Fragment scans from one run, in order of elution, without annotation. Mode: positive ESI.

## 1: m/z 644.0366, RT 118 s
Major: 196.9893 / 225.0228 / 247.0516 / 248.9775 / 284.1682 / 338.8630 / 379.0091 / 418.9482 / 425.8429 / 441.5229 / 445.9068 / 455.9775 / 463.7253 / 501.1353 / 520.3285 / 598.0040 / 602.0269 / 641.5054.

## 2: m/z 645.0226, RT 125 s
Major: 189.0078 / 195.1145 / 244.9061 / 274.8881 / 313.0529 / 359.2453 / 373.0590 / 382.9545 / 407.0251 / 413.3127 / 450.1753 / 463.0962 / 473.7530 / 513.0587 / 524.0212 / 555.6615 / 562.3691 / 612.0649.

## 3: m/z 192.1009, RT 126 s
Major: 192.1036. Minor: 76.9729 / 105.9639 / 107.9616 / 120.9949 / 130.9983 / 135.0455 / 141.9755 / 150.0922 / 159.0319 / 161.0820 / 166.0359 / 167.9745 / 168.9250 / 169.9644 / 170.1736 / 170.9718 / 180.9736.

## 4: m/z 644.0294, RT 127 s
Major: 145.1075 / 155.1060 / 215.1239 / 399.3876 / 412.8388 / 434.8962 / 436.2736 / 484.3084 / 485.3269 / 488.2294 / 502.1132 / 509.3232 / 539.7479 / 549.8553 / 602.0041 / 603.0521 / 620.9246 / 642.0204.

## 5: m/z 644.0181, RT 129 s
Major: 644.0102. Minor: 247.9262 / 296.1574 / 306.8784 / 343.9389 / 358.9094 / 378.1001 / 386.9056 / 420.0228 / 430.2213 / 455.1305 / 476.0468 / 479.9511 / 486.1642 / 505.3969 / 519.3466 / 559.0454 / 560.9887.

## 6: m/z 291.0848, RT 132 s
Major: 123.0447 / 139.0402 / 165.0548 / 291.0882. Minor: 140.0413 / 140.0697 / 147.0441 / 161.0587 / 167.0670 / 180.0755 / 181.0462 / 189.0571 / 207.0648 / 238.0399 / 239.0887 / 244.9616 / 248.0077 / 269.0370.

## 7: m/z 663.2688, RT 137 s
Major: 343.1261 / 345.1267. Minor: 156.0122 / 254.1177 / 317.0134 / 344.1276 / 381.1043 / 469.4826 / 487.9575 / 508.3850 / 555.5439 / 606.8652 / 622.0185 / 622.0540 / 623.0688 / 625.1096 / 634.7064 / 646.3267.

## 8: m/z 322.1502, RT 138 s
Major: 191.0833. Minor: 78.0390 / 86.0967 / 103.0146 / 114.0551 / 120.0459 / 149.0723 / 159.0599 / 171.0396 / 176.0556 / 190.1037 / 192.0892 / 193.0809 / 233.1004 / 261.0834 / 303.1333 / 304.1375 / 307.1269.

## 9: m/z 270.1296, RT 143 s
Major: 156.0111 / 218.0714 / 270.1311. Minor: 84.9585 / 85.0660 / 92.0497 / 110.0620 / 116.0247 / 137.0584 / 152.9712 / 158.0987 / 200.0605 / 204.9715 / 212.9380 / 219.0740 / 223.0120 / 229.2175 / 248.0267.

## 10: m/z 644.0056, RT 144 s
Major: 644.0095. Minor: 179.0746 / 426.4378 / 452.0621 / 478.7186 / 482.7352 / 495.2856 / 506.0518 / 511.6118 / 513.7147 / 516.1132 / 525.4412 / 535.5969 / 540.2856 / 579.9518 / 596.4301 / 641.0211 / 642.3702.

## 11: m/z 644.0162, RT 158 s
Major: 644.0125. Minor: 82.9459 / 159.0641 / 264.1447 / 339.2189 / 388.1480 / 407.0563 / 450.0983 / 464.4848 / 495.0622 / 506.4164 / 534.1105 / 538.9802 / 555.3747 / 567.7641 / 602.0156 / 641.0067 / 641.0515.

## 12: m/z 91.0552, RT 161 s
Major: 91.0545. Minor: 78.9998 / 87.0046 / 88.0262 / 89.0940.

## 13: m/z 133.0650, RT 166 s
Major: 133.0650. Minor: 79.0581 / 86.0965 / 88.9936 / 99.0042 / 104.0604 / 105.0688 / 107.0476 / 109.0284 / 122.0197.

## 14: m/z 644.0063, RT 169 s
Major: 644.0138. Minor: 197.1278 / 247.1362 / 296.1744 / 307.1713 / 321.9543 / 336.0242 / 358.2422 / 370.9606 / 374.3382 / 420.1123 / 440.4798 / 476.7213 / 499.1917 / 517.0643 / 524.2649 / 601.0701 / 642.3860.

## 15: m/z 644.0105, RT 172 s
Major: 644.0103. Minor: 136.0633 / 297.2281 / 299.9267 / 337.9801 / 355.9948 / 378.3552 / 395.4727 / 409.0762 / 418.8550 / 419.9358 / 420.9776 / 440.2265 / 471.9891 / 475.1374 / 536.7885 / 641.2945 / 642.3146.

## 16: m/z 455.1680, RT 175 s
Major: 332.0986. Minor: 139.0463 / 164.0634 / 198.0771 / 204.1063 / 243.0989 / 256.1649 / 301.1705 / 333.1058 / 347.4212 / 364.3174 / 372.6801 / 392.0406 / 395.1326 / 408.1946 / 423.0862 / 438.7065 / 453.2359.

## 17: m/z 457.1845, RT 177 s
Major: 314.0870 / 332.1013. Minor: 132.0735 / 149.1372 / 158.0700 / 164.0701 / 170.0466 / 200.0856 / 229.0672 / 239.1064 / 271.0801 / 272.0861 / 280.0761 / 331.0717 / 333.0826 / 333.1073 / 334.1094 / 375.0608.

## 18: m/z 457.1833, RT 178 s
Major: 332.0987. Minor: 136.0750 / 140.0680 / 162.0885 / 165.0750 / 181.9961 / 228.0718 / 229.1537 / 230.0881 / 238.2159 / 304.1232 / 314.0860 / 333.1007 / 337.0632 / 380.4315 / 384.8621 / 390.7717 / 457.1773.

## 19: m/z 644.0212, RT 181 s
Major: 644.0134. Minor: 103.1259 / 246.9974 / 259.1405 / 266.2246 / 267.0990 / 368.8918 / 410.8667 / 422.4355 / 442.9619 / 457.8822 / 460.7649 / 479.1694 / 492.7370 / 492.8845 / 505.0497 / 541.2113 / 601.0059.

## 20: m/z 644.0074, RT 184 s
Major: 644.0129. Minor: 145.0531 / 181.0683 / 272.1592 / 429.0410 / 441.0053 / 469.5092 / 478.0677 / 491.5645 / 497.6524 / 512.0226 / 561.1791 / 564.5200 / 569.0627 / 600.9822 / 641.0085 / 641.2858 / 641.3860.

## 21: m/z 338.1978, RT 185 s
Major: 164.0706 / 182.0798 / 197.1701 / 255.0978 / 303.1343. Minor: 83.0884 / 109.0690 / 124.0554 / 124.0740 / 131.0704 / 142.9945 / 183.0881 / 252.1991 / 252.9758 / 267.9260 / 294.8828 / 322.1899 / 330.1376.

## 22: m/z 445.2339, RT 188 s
Major: 137.0617 / 250.1466 / 267.1686 / 445.2292. Minor: 130.0854 / 138.0636 / 145.1323 / 169.1371 / 180.1035 / 192.1812 / 199.1118 / 236.1184 / 272.1355 / 292.0074 / 300.9103 / 303.1710 / 319.1011 / 443.2986.

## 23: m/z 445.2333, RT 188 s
Major: 137.0577 / 250.1427 / 267.1686 / 445.2391. Minor: 138.0633 / 145.1347 / 180.1006 / 194.9395 / 251.1411 / 268.1754 / 276.9825 / 302.1876 / 303.1738 / 336.8980 / 343.0477 / 369.1934 / 412.9533 / 443.3348.

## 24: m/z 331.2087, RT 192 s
Major: 331.2091. Minor: 78.0438 / 148.0772 / 149.0585 / 162.0620 / 190.9514 / 225.0191 / 226.0378 / 227.1906 / 229.1407 / 249.0748 / 253.1395 / 274.0714 / 282.7529 / 284.9484 / 316.1999 / 325.3075 / 329.1908.

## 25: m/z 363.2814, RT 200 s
Major: 121.0631 / 363.2851. Minor: 86.0981 / 112.1137 / 132.0806 / 133.0687 / 133.1063 / 139.1049 / 142.0587 / 164.1078 / 189.1245 / 211.0506 / 271.0270 / 309.2068 / 316.0327 / 317.2092 / 344.2649 / 357.2221.

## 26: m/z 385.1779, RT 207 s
Major: 385.1792. Minor: 132.0947 / 162.1146 / 163.0438 / 169.0994 / 180.1039 / 240.1358 / 256.1587 / 265.9909 / 303.0656 / 303.1853 / 315.9405 / 323.1868 / 325.1608 / 328.1190 / 329.0648 / 350.1471 / 383.0281.

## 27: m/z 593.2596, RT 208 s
Major: 314.1058 / 316.1150 / 343.1670 / 344.1685 / 345.1678 / 591.3184. Minor: 131.0736 / 159.0897 / 160.0643 / 210.9017 / 288.9348 / 291.1759 / 362.8505 / 366.8477 / 405.9015 / 427.9625 / 432.1211 / 451.1688.

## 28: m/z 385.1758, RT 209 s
Major: 385.1804. Minor: 115.9662 / 197.1295 / 198.1306 / 227.0108 / 229.0423 / 268.0111 / 311.0946 / 316.7368 / 318.0622 / 322.7757 / 323.2000 / 352.1721 / 355.9492 / 358.9019 / 359.1328 / 366.1161 / 383.1840.

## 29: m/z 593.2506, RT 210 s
Major: 343.1639 / 344.1758 / 468.1667 / 591.3151. Minor: 89.0631 / 167.0897 / 181.0940 / 211.1266 / 291.1698 / 303.0820 / 316.1196 / 359.1344 / 454.2362 / 458.9920 / 466.2312 / 469.1468 / 469.1692 / 493.0680.

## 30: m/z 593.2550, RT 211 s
Major: 166.0861 / 316.1154 / 343.1639 / 344.1717 / 468.1644 / 591.3180. Minor: 86.1044 / 269.1276 / 291.1750 / 292.1747 / 303.0868 / 303.1673 / 345.1743 / 403.2565 / 466.2300 / 469.1649 / 591.2232 / 593.2509.

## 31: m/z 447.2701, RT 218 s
Major: 447.2708. Minor: 134.0888 / 159.1159 / 177.1594 / 182.0410 / 211.1008 / 256.1160 / 303.2437 / 310.0952 / 351.3069 / 371.2086 / 375.9107 / 407.1357 / 407.6563 / 427.3087 / 430.3324 / 431.3279 / 444.3471.

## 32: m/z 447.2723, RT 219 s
Major: 430.3289 / 447.2726. Minor: 131.0870 / 146.0564 / 183.0018 / 195.0679 / 219.0915 / 255.1560 / 287.1511 / 291.1844 / 317.1686 / 331.2194 / 338.8954 / 377.0363 / 418.2382 / 430.2791 / 431.3306 / 445.2128.

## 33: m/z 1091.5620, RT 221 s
Major: 163.0620 / 423.3649 / 424.3633 / 441.3733 / 599.3943 / 617.4069 / 797.4636 / 1091.5554. Minor: 133.0495 / 149.1341 / 151.1071 / 159.0314 / 189.1691 / 217.1981 / 259.0812 / 321.0848 / 339.0856 / 405.3505.

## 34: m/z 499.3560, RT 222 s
Major: 499.3582. Minor: 140.0741 / 148.1119 / 161.1337 / 189.1267 / 239.1416 / 267.9957 / 298.1383 / 303.1349 / 309.1861 / 330.6817 / 339.2473 / 367.6767 / 371.2672 / 395.6910 / 419.3076 / 434.2164 / 439.3575.

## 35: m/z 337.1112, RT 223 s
Major: 324.1437. Minor: 81.0698 / 124.0744 / 125.0826 / 165.0737 / 175.0267 / 177.0656 / 216.9818 / 218.0541 / 242.8152 / 257.9487 / 303.0398 / 315.1300 / 317.1746 / 324.0461 / 325.1424 / 327.1003 / 331.2137.

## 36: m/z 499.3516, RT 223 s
Major: 499.3510. Minor: 86.0957 / 126.0236 / 145.1426 / 163.1451 / 173.0823 / 195.1462 / 203.1017 / 224.0432 / 236.0685 / 260.2023 / 286.9858 / 294.1017 / 320.9530 / 341.1858 / 376.1335 / 376.6606 / 387.8164.

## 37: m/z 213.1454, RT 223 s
Major: 213.1469. Minor: 83.0221 / 84.9611 / 123.0442 / 123.1175 / 126.9902 / 131.9298 / 143.9896 / 145.0029 / 147.9472 / 153.9990 / 158.0730 / 162.0029 / 172.9607 / 190.0452 / 203.0249 / 209.9454 / 210.2451.

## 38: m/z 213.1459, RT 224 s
Major: 213.1461. Minor: 84.9611 / 93.0735 / 123.0821 / 127.0428 / 130.0697 / 134.0725 / 136.9277 / 143.9981 / 150.0644 / 151.1473 / 162.0096 / 167.9504 / 176.1753 / 187.0388 / 189.0142 / 192.0726 / 207.0112.

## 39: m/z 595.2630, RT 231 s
Major: 343.1659 / 344.1676 / 592.3197 / 593.3198. Minor: 165.0712 / 166.0860 / 180.1028 / 211.1207 / 225.1391 / 282.1544 / 283.1361 / 345.1719 / 373.1084 / 467.2312 / 468.2293 / 470.1841 / 563.7363 / 591.3195.

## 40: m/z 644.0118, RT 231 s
Major: 644.0170. Minor: 83.0816 / 110.0721 / 131.1140 / 218.0714 / 279.8994 / 379.3137 / 395.1010 / 439.0617 / 450.1362 / 497.9605 / 502.1824 / 508.2608 / 556.7043 / 570.2894 / 570.7136 / 584.4514 / 596.0473.

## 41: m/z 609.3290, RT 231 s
Major: 180.1010 / 303.1698 / 304.1763 / 609.3248. Minor: 120.0787 / 153.0694 / 182.0829 / 301.1531 / 365.1523 / 393.1662 / 411.2049 / 427.2137 / 458.3194 / 484.2532 / 485.3225 / 507.0025 / 519.0177 / 545.2065.

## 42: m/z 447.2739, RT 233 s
Major: 447.2730. Minor: 86.0966 / 173.0762 / 177.1205 / 217.1103 / 219.0231 / 252.1868 / 255.9817 / 312.1362 / 314.1685 / 333.1144 / 347.0538 / 355.8204 / 390.9461 / 398.9959 / 403.1130 / 428.4501 / 436.6725.

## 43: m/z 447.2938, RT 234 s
Major: 447.2885. Minor: 110.0596 / 142.0808 / 205.9916 / 284.0103 / 299.1797 / 331.2140 / 354.2499 / 361.9760 / 367.1733 / 394.4315 / 425.0421 / 429.3060 / 432.2003 / 436.0740 / 436.9511 / 445.1965 / 445.2932.

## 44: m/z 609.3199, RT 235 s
Major: 164.0758 / 180.1020 / 182.0807 / 303.1723 / 484.2444 / 609.3254. Minor: 181.1056 / 277.0441 / 301.1600 / 304.1725 / 325.1216 / 349.1069 / 352.9744 / 483.1444 / 484.5366 / 485.2513 / 528.4092 / 549.2163.

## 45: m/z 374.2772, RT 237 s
Major: 355.2635 / 356.2661. Minor: 131.0849 / 133.1022 / 135.1168 / 145.1009 / 147.1173 / 159.1176 / 185.1325 / 199.1483 / 211.1502 / 213.1634 / 214.1679 / 245.1541 / 247.1699 / 337.2512 / 357.2697 / 374.2788.

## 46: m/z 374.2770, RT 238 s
Major: 355.2629 / 356.2677. Minor: 133.1000 / 145.0997 / 147.1159 / 157.1019 / 159.1164 / 161.1335 / 171.1177 / 185.1310 / 213.1630 / 245.1535 / 247.1657 / 259.1672 / 261.1841 / 313.2174 / 337.2504 / 357.2721.

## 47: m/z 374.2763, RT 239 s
Major: 355.2627 / 356.2666. Minor: 119.0880 / 133.1007 / 135.1179 / 147.1171 / 159.1192 / 199.1453 / 207.1339 / 213.1598 / 245.1562 / 247.1707 / 261.1829 / 313.2110 / 337.2478 / 356.2202 / 357.2769 / 374.2713.

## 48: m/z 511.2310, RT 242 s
Major: 413.2679 / 431.2757. Minor: 199.1451 / 234.9419 / 249.1610 / 295.0719 / 327.2538 / 404.1961 / 409.4513 / 414.2643 / 415.2677 / 415.2969 / 432.2843 / 437.3569 / 448.2148 / 459.9690 / 473.3690 / 478.7163.

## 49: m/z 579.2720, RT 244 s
Major: 166.0868 / 289.1073 / 291.1689 / 303.1714 / 454.1874 / 455.1892. Minor: 133.0663 / 151.0383 / 174.0863 / 271.0962 / 272.1013 / 292.1739 / 301.1566 / 316.1202 / 436.1840 / 437.1857 / 451.2223 / 500.4990.

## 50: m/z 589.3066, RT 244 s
Major: 343.1652. Minor: 164.0703 / 211.1245 / 225.1372 / 226.1446 / 239.1573 / 283.1427 / 285.1617 / 318.1605 / 344.1696 / 345.1721 / 350.0923 / 413.2389 / 462.1959 / 464.2193 / 465.2223 / 466.2288 / 467.2426.

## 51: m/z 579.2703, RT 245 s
Major: 151.0383 / 291.1703 / 316.1161 / 436.1740 / 454.1839 / 455.1896. Minor: 124.0781 / 133.0631 / 166.0863 / 202.0873 / 269.0972 / 271.0941 / 289.1015 / 292.1748 / 304.1187 / 304.1733 / 337.0983 / 577.2722.

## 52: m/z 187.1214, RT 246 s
Major: 187.1192. Minor: 84.9579 / 119.0580 / 127.0899 / 130.9753 / 147.0357 / 157.0069 / 159.0024 / 159.9747 / 163.0106 / 163.9671 / 168.1106 / 168.1414 / 170.1154 / 171.0041 / 177.9525 / 181.0079 / 183.0217.

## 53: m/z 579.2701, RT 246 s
Major: 289.1072 / 454.1847 / 455.1878. Minor: 133.0663 / 151.0405 / 166.0831 / 174.0898 / 238.0901 / 271.0959 / 289.1508 / 290.1096 / 291.1710 / 297.7411 / 303.1714 / 436.1755 / 456.1923 / 554.2775 / 577.3396.

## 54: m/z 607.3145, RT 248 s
Major: 148.0764 / 166.0858 / 180.1043 / 291.1700 / 303.1636 / 607.3184. Minor: 179.0136 / 251.1896 / 273.1574 / 292.1770 / 297.1504 / 305.1413 / 343.0708 / 361.1690 / 480.1261 / 482.2189 / 484.2367 / 562.2139.

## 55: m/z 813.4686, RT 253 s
Major: 141.0190 / 163.0610 / 439.3537 / 457.3727 / 458.3593 / 813.4622. Minor: 157.1083 / 161.1340 / 201.1610 / 381.3049 / 421.3523 / 514.1603 / 615.3937 / 622.4105 / 633.3952 / 666.0267 / 699.3466 / 766.2385.

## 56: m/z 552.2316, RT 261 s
Major: 395.2233 / 413.2366 / 431.2504 / 493.1938 / 511.1969 / 529.2158 / 530.2188. Minor: 215.0268 / 273.0020 / 292.1292 / 414.2398 / 430.1330 / 432.2537 / 445.7104 / 447.2457 / 494.1995 / 527.0308 / 529.1624.

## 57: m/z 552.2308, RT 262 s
Major: 395.2263 / 413.2364 / 431.2464 / 493.1932 / 511.2037 / 529.2141 / 530.2211. Minor: 251.0907 / 269.1071 / 414.2411 / 432.2514 / 449.2567 / 494.2002 / 495.1922 / 511.1334 / 512.2121 / 531.2151 / 547.2261.

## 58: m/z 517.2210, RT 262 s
Major: 142.9378 / 517.2192. Minor: 96.0826 / 157.1012 / 175.1493 / 191.0651 / 198.1015 / 229.9987 / 285.2400 / 303.0357 / 307.2561 / 316.1135 / 357.2725 / 428.7169 / 431.0028 / 448.9902 / 471.9828 / 490.4017.

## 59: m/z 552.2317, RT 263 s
Major: 395.2250 / 413.2369 / 431.2501 / 493.1966 / 511.2036 / 529.2130 / 530.2204. Minor: 147.1179 / 269.1067 / 396.2325 / 414.2401 / 449.2548 / 494.1947 / 495.1982 / 512.2100 / 531.2142 / 547.2255 / 552.2255.

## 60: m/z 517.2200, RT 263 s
Major: 142.9384 / 517.2219. Minor: 124.0766 / 160.9470 / 161.1167 / 181.1564 / 207.9837 / 221.1564 / 257.1118 / 323.0840 / 338.1952 / 357.2881 / 360.9214 / 375.1712 / 426.6599 / 437.2600 / 498.3204 / 515.2795.

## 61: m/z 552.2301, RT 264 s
Major: 395.2277 / 413.2368 / 431.2495 / 493.1928 / 511.2020 / 529.2127 / 530.2157. Minor: 163.1508 / 231.0821 / 272.9982 / 414.2389 / 432.2498 / 449.2603 / 494.1921 / 495.1965 / 512.2036 / 513.1967 / 531.2221.

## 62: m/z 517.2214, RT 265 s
Major: 142.9382 / 517.2206. Minor: 123.1244 / 127.0247 / 143.0645 / 160.9458 / 174.1344 / 180.1086 / 183.1490 / 184.1222 / 297.2153 / 357.2816 / 397.2616 / 470.0679 / 487.0284 / 507.7376 / 514.3788 / 515.2078.

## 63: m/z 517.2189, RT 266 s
Major: 142.9376 / 517.2253. Minor: 109.1040 / 144.9340 / 145.1080 / 160.9521 / 162.1093 / 221.1448 / 239.0634 / 275.2348 / 302.8394 / 357.2877 / 358.2528 / 358.2877 / 401.3455 / 455.2008 / 480.3070 / 515.2955.

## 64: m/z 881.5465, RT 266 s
Major: 355.2644 / 356.2629 / 373.2748 / 374.2779 / 391.2853 / 409.2937 / 410.2986. Minor: 147.1180 / 159.1187 / 161.1356 / 181.1226 / 187.1465 / 247.1625 / 337.2549 / 338.2592 / 357.2717 / 375.2819 / 517.2213.

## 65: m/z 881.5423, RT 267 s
Major: 355.2614 / 373.2720 / 374.2800 / 409.2908. Minor: 193.1223 / 214.1534 / 215.1726 / 337.2503 / 356.2658 / 357.2753 / 375.2817 / 385.3043 / 391.2852 / 410.3102 / 415.2990 / 480.2067 / 688.2980 / 783.5671.

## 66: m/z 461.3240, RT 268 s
Major: 461.3230. Minor: 121.1032 / 147.1158 / 153.1326 / 157.0986 / 173.1235 / 212.9542 / 235.1347 / 261.0170 / 283.1777 / 379.0826 / 392.2798 / 393.0155 / 396.2649 / 409.2739 / 409.9497 / 423.3813 / 428.7510.

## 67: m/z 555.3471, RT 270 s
Major: 269.1059 / 355.2613 / 373.2699 / 413.2370 / 414.2327 / 431.2495 / 493.2020 / 511.2050 / 529.2059 / 530.2218. Minor: 374.2775 / 395.2288 / 396.2256 / 494.1907 / 495.1843 / 507.1558 / 512.2107 / 533.2086.

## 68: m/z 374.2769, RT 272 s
Major: 355.2633 / 356.2664. Minor: 133.1011 / 145.1024 / 147.1162 / 159.1166 / 183.1163 / 185.1319 / 199.1478 / 213.1632 / 227.1794 / 239.1792 / 245.1534 / 254.2037 / 273.1858 / 319.2424 / 337.2525 / 374.2771.

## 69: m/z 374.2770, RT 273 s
Major: 355.2630 / 356.2657. Minor: 145.1017 / 159.1169 / 171.1173 / 185.1328 / 199.1485 / 213.1635 / 227.1432 / 227.1791 / 239.1795 / 245.1537 / 254.2028 / 273.1846 / 319.2415 / 337.2506 / 357.2716 / 374.2773.

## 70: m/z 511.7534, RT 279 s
Major: 500.2460 / 500.7476. Minor: 85.0290 / 161.1330 / 170.9966 / 207.0342 / 219.0194 / 279.0386 / 280.0628 / 293.0170 / 335.0307 / 425.0948 / 481.0848 / 491.2411 / 491.7480 / 501.2484 / 501.7566 / 511.7517.

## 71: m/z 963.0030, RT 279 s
Major: 331.1010 / 445.1300 / 489.1237 / 507.1281 / 508.1320 / 963.0037. Minor: 129.0567 / 141.0177 / 147.0645 / 332.0972 / 379.0825 / 415.1215 / 441.3785 / 481.3668 / 509.1251 / 523.1046 / 525.1506 / 541.1038.

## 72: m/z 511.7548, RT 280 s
Major: 500.2460 / 500.7469. Minor: 201.0085 / 215.1801 / 219.0181 / 271.0611 / 279.0409 / 280.0591 / 316.1448 / 335.0260 / 417.2425 / 425.0970 / 481.0876 / 491.2416 / 501.2498 / 501.7655 / 502.2383 / 511.7552.

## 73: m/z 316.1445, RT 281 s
Major: 124.0779 / 180.1013 / 240.0537 / 303.1689. Minor: 120.0821 / 121.0898 / 125.0804 / 138.0930 / 149.0589 / 160.0434 / 181.1057 / 196.0647 / 204.0312 / 222.0434 / 242.0707 / 258.0655 / 304.1670 / 316.1439.

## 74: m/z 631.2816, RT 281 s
Major: 347.1261 / 365.1394 / 631.2821. Minor: 180.1005 / 222.0417 / 240.0534 / 254.0679 / 272.0807 / 303.1684 / 317.1164 / 329.1171 / 341.1164 / 359.1246 / 378.1411 / 382.1209 / 401.1393 / 506.1961 / 510.1599.

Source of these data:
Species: Homo sapiens
MS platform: impact
Clinical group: healthy
Material: feces
Method: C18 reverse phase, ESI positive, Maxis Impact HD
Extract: ethanol-water (9:1)
Time: day 12
Title: Malawi Legume Study
